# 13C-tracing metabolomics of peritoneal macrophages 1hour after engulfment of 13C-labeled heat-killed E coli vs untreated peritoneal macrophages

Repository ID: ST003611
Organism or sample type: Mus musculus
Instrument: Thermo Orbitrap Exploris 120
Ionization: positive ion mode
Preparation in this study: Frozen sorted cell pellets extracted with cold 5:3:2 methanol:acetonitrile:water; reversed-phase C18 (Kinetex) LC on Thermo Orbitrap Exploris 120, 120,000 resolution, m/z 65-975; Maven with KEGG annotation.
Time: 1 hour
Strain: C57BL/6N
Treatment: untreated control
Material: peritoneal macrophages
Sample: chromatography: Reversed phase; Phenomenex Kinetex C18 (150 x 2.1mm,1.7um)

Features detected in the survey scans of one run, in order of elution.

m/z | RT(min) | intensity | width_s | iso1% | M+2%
786.655 | 2.07 | 1.5e5 | 14 | - | -
185.190 | 2.07 | 1.5e5 | 2 | - | -
385.167 | 2.07 | 1.3e5 | 1 | - | -
185.154 | 2.07 | 1.2e5 | 2 | - | -
330.337 | 2.07 | 1.2e5 | 1 | - | -
185.117 | 2.07 | 1.1e5 | 1 | - | -
749.617 | 2.07 | 1.0e5 | 16 | - | -
375.212 | 2.07 | 9.6e4 | 1 | - | -
181.122 | 2.07 | 8.4e4 | 3 | - | -
717.591 | 2.07 | 7.7e4 | 6 | - | -
169.159 | 2.07 | 7.5e4 | 6 | - | -
195.174 | 2.07 | 7.5e4 | 1 | - | -
192.138 | 2.07 | 2.4e5 | 2 | - | -
165.091 | 2.07 | 1.9e5 | 2 | - | -
197.154 | 2.07 | 1.6e5 | 2 | - | -
211.132 | 2.07 | 1.1e5 | 3 | - | -
213.600 | 2.07 | 9.5e4 | 2 | - | -
139.112 | 2.07 | 8.6e4 | 3 | - | -
153.127 | 2.07 | 8.1e4 | 3 | - | -
357.348 | 2.07 | 7.4e4 | 1 | - | -
111.117 | 2.07 | 7.4e4 | 2 | - | -
415.212 | 2.08 | 3.4e5 | 2 | - | -
437.193 | 2.08 | 1.9e5 | 2 | - | -
508.376 | 2.08 | 1.5e5 | 4 | - | -
260.168 | 2.08 | 1.4e5 | 3 | - | -
700.490 | 2.08 | 1.0e5 | 17 | - | -
675.516 | 2.08 | 9.3e4 | 22 | - | -
286.310 | 2.08 | 6.5e5 | 1 | - | -
480.345 | 2.08 | 4.5e5 | 2 | 26 | -
785.653 | 2.08 | 3.0e5 | 14 | - | -
341.353 | 2.08 | 1.8e5 | 1 | - | -
84.621 | 2.08 | 1.6e5 | 18 | - | -
800.616 | 2.08 | 1.2e5 | 17 | - | -
210.185 | 2.08 | 1.1e5 | 2 | - | -
692.559 | 2.08 | 1.1e5 | 16 | - | -
429.399 | 2.08 | 1.1e5 | 1 | - | -
243.195 | 2.08 | 1.0e5 | 4 | - | -
450.358 | 2.08 | 7.9e4 | 1 | - | -
489.340 | 2.08 | 7.3e4 | 4 | - | -
608.392 | 2.09 | 5.8e5 | 4 | 34 | -
776.639 | 2.09 | 2.1e5 | 18 | - | -
721.595 | 2.09 | 1.8e5 | 16 | - | -
255.232 | 2.09 | 1.7e5 | 6 | - | -
766.575 | 2.09 | 1.7e5 | 18 | - | -
423.235 | 2.09 | 1.6e5 | 2 | - | -
225.149 | 2.09 | 1.4e5 | 2 | - | -
821.626 | 2.09 | 1.2e5 | 12 | - | -
454.293 | 2.09 | 1.1e5 | 10 | - | -
418.280 | 2.09 | 1.1e5 | 1 | - | -
367.209 | 2.09 | 1.1e5 | 2 | - | -
335.306 | 2.09 | 9.7e4 | 7 | - | -
558.421 | 2.09 | 9.0e4 | 2 | - | -
383.243 | 2.09 | 9.0e4 | 1 | - | -
763.628 | 2.09 | 7.4e4 | 2 | - | -
76.039 | 2.09 | 2.2e5 | 5 | - | -
225.196 | 2.09 | 1.8e5 | 2 | - | -
620.392 | 2.09 | 1.7e5 | 5 | - | -
774.632 | 2.09 | 1.7e5 | 17 | - | -
323.183 | 2.09 | 1.1e5 | 2 | - | -
484.385 | 2.09 | 1.0e5 | 3 | - | -
239.161 | 2.09 | 9.8e4 | 1 | - | -
445.314 | 2.09 | 9.3e4 | 4 | - | -
630.375 | 2.09 | 7.0e4 | 3 | - | -
758.606 | 2.09 | 6.9e4 | 9 | - | -
82.048 | 2.09 | 6.7e4 | 4 | - | -
329.005 | 2.10 | 7.2e5 | 2 | - | -
745.558 | 2.10 | 5.3e5 | 26 | - | -
705.590 | 2.10 | 4.3e5 | 7 | - | -
416.396 | 2.10 | 3.6e5 | 1 | - | -
538.520 | 2.10 | 2.1e5 | 17 | - | -
444.368 | 2.10 | 2.0e5 | 2 | - | -
333.167 | 2.10 | 1.3e5 | 2 | - | -
353.801 | 2.10 | 9.6e4 | 11 | - | -
563.377 | 2.10 | 7.9e4 | 1 | - | -
798.600 | 2.10 | 6.6e4 | 5 | - | -
327.008 | 2.10 | 7.2e5 | 2 | - | -
311.185 | 2.10 | 6.1e5 | 2 | 19 | -
736.577 | 2.10 | 3.1e5 | 19 | - | -
331.002 | 2.10 | 2.4e5 | 2 | - | -
763.600 | 2.10 | 2.0e5 | 4 | - | -
199.180 | 2.10 | 1.9e5 | 2 | - | -
775.605 | 2.10 | 1.9e5 | 21 | - | -
414.389 | 2.10 | 1.4e5 | 1 | - | -
602.273 | 2.10 | 1.2e5 | 4 | - | -
84.398 | 2.10 | 1.1e5 | 18 | - | -
510.356 | 2.10 | 9.5e4 | 1 | - | -
247.227 | 2.10 | 8.7e4 | 1 | - | -
403.139 | 2.10 | 8.4e4 | 1 | - | -
716.560 | 2.10 | 7.4e4 | 2 | - | -
251.000 | 2.10 | 7.0e4 | 1 | - | -
744.589 | 2.11 | 2.5e5 | 19 | - | -
772.526 | 2.11 | 1.5e5 | 6 | 47 | -
748.585 | 2.11 | 1.4e5 | 15 | - | -
99.014 | 2.11 | 1.1e5 | 1 | - | -
273.242 | 2.11 | 9.1e4 | 2 | - | -
165.113 | 2.11 | 8.7e4 | 2 | - | -
123.080 | 2.11 | 8.3e4 | 4 | - | -
209.154 | 2.11 | 4.5e5 | 2 | 16 | -
616.177 | 2.11 | 1.7e5 | 6 | - | -
179.093 | 2.11 | 1.3e5 | 4 | - | -
571.894 | 2.11 | 1.0e5 | 1 | - | -
169.122 | 2.11 | 8.3e4 | 5 | - | -
367.336 | 2.11 | 8.0e4 | 5 | - | -
370.367 | 2.11 | 4.7e5 | 1 | 25 | -
297.242 | 2.11 | 2.2e5 | 22 | - | -
151.112 | 2.11 | 2.1e5 | 2 | - | -
573.870 | 2.11 | 1.9e5 | 1 | - | -
719.578 | 2.11 | 1.2e5 | 17 | - | -
385.346 | 2.11 | 1.0e5 | 13 | - | -
442.337 | 2.11 | 8.4e4 | 1 | - | -
82.053 | 2.11 | 7.8e4 | 3 | - | -
453.168 | 2.12 | 1.1e6 | 2 | 22 | -
846.443 | 2.12 | 7.1e5 | 2 | 52 | -
281.138 | 2.12 | 6.4e5 | 2 | 11 | -
428.373 | 2.12 | 4.5e5 | 2 | 30 | -
177.127 | 2.12 | 4.1e5 | 2 | - | -
397.201 | 2.12 | 3.2e5 | 2 | - | -
551.857 | 2.12 | 2.8e5 | 2 | 68 | -
299.149 | 2.12 | 2.2e5 | 2 | - | -
255.582 | 2.12 | 2.2e5 | 2 | - | -
271.188 | 2.12 | 2.2e5 | 2 | - | -
372.347 | 2.12 | 2.0e5 | 1 | - | -
165.076 | 2.12 | 1.4e5 | 1 | - | -
660.385 | 2.12 | 1.4e5 | 2 | - | -
149.023 | 2.12 | 1.4e5 | 1 | - | -
483.249 | 2.12 | 1.3e5 | 1 | - | -
554.273 | 2.12 | 1.2e5 | 3 | - | -
223.096 | 2.12 | 9.8e4 | 1 | - | -
815.637 | 2.12 | 7.7e4 | 10 | - | -
548.371 | 2.12 | 7.1e4 | 1 | - | -
851.398 | 2.12 | 1.1e6 | 2 | 47 | 13
638.403 | 2.12 | 8.1e5 | 2 | 35 | -
529.844 | 2.12 | 5.2e5 | 2 | 60 | -
235.133 | 2.12 | 3.8e5 | 2 | - | -
499.280 | 2.12 | 2.7e5 | 2 | - | -
135.081 | 2.12 | 2.7e5 | 2 | - | -
867.372 | 2.12 | 2.6e5 | 1 | 40 | -
549.380 | 2.12 | 2.5e5 | 2 | 52 | -
295.118 | 2.12 | 2.5e5 | 2 | - | -
177.055 | 2.12 | 2.1e5 | 1 | - | -
571.393 | 2.12 | 1.7e5 | 1 | - | -
235.069 | 2.12 | 1.6e5 | 1 | - | -
276.096 | 2.12 | 1.4e5 | 1 | - | -
531.274 | 2.12 | 1.3e5 | 1 | - | -
855.573 | 2.12 | 1.1e5 | 12 | - | -
817.592 | 2.12 | 7.0e4 | 3 | - | -
295.190 | 2.13 | 1.1e6 | 2 | 15 | -
172.170 | 2.13 | 4.8e5 | 2 | - | -
510.309 | 2.13 | 3.6e5 | 2 | 54 | -
527.366 | 2.13 | 3.4e5 | 2 | 59 | -
622.408 | 2.13 | 3.3e5 | 3 | 33 | -
532.322 | 2.13 | 2.0e5 | 1 | 66 | -
673.923 | 2.13 | 1.7e5 | 2 | 82 | -
695.936 | 2.13 | 1.3e5 | 1 | - | -
671.947 | 2.13 | 1.3e5 | 1 | - | -
452.374 | 2.13 | 7.9e4 | 1 | - | -
644.390 | 2.13 | 7.7e4 | 2 | - | -
371.327 | 2.13 | 1.4e6 | 2 | 21 | -
507.831 | 2.13 | 8.2e5 | 2 | 57 | -
505.353 | 2.13 | 5.8e5 | 2 | 50 | -
789.621 | 2.13 | 5.7e5 | 25 | 32 | -
325.310 | 2.13 | 2.1e5 | 4 | - | -
820.623 | 2.13 | 2.0e5 | 14 | - | -
649.432 | 2.13 | 1.9e5 | 2 | 78 | -
219.138 | 2.13 | 1.5e5 | 1 | - | -
67.042 | 2.13 | 6.9e4 | 8 | - | -
485.818 | 2.14 | 1.2e6 | 2 | 51 | -
483.340 | 2.14 | 7.7e5 | 2 | 63 | -
488.295 | 2.14 | 5.0e5 | 2 | 50 | -
651.910 | 2.14 | 2.7e5 | 2 | - | -
393.309 | 2.14 | 1.4e5 | 1 | - | -
822.637 | 2.14 | 8.8e4 | 14 | - | -
737.580 | 2.14 | 7.0e4 | 14 | - | -
461.327 | 2.14 | 8.4e5 | 2 | 56 | -
201.185 | 2.14 | 6.0e5 | 2 | 13 | -
629.897 | 2.14 | 3.7e5 | 2 | 75 | -
627.420 | 2.14 | 2.6e5 | 2 | 72 | -
632.375 | 2.14 | 1.7e5 | 1 | 55 | -
814.634 | 2.14 | 1.6e5 | 15 | - | -
165.164 | 2.14 | 9.2e4 | 2 | - | -
401.287 | 2.14 | 9.0e4 | 4 | - | -
253.216 | 2.14 | 6.9e4 | 8 | - | -
444.269 | 2.15 | 1.0e6 | 2 | 45 | -
439.314 | 2.15 | 1.0e6 | 2 | 36 | -
373.295 | 2.15 | 9.9e5 | 2 | 20 | -
747.610 | 2.15 | 8.0e5 | 24 | - | -
466.283 | 2.15 | 7.6e5 | 2 | 54 | -
860.594 | 2.15 | 5.5e5 | 2 | 47 | -
607.884 | 2.15 | 4.8e5 | 2 | 27 | -
416.373 | 2.15 | 4.4e5 | 2 | 31 | -
865.550 | 2.15 | 4.4e5 | 2 | 41 | -
605.406 | 2.15 | 3.0e5 | 1 | 84 | -
304.300 | 2.15 | 3.0e5 | 2 | - | -
904.621 | 2.15 | 2.1e5 | 2 | 51 | -
414.358 | 2.15 | 2.1e5 | 2 | - | -
343.267 | 2.15 | 2.0e5 | 4 | - | -
610.361 | 2.15 | 1.8e5 | 1 | - | -
263.082 | 2.15 | 1.6e5 | 1 | - | -
909.576 | 2.15 | 1.5e5 | 2 | - | -
87.055 | 2.15 | 1.4e5 | 9 | - | -
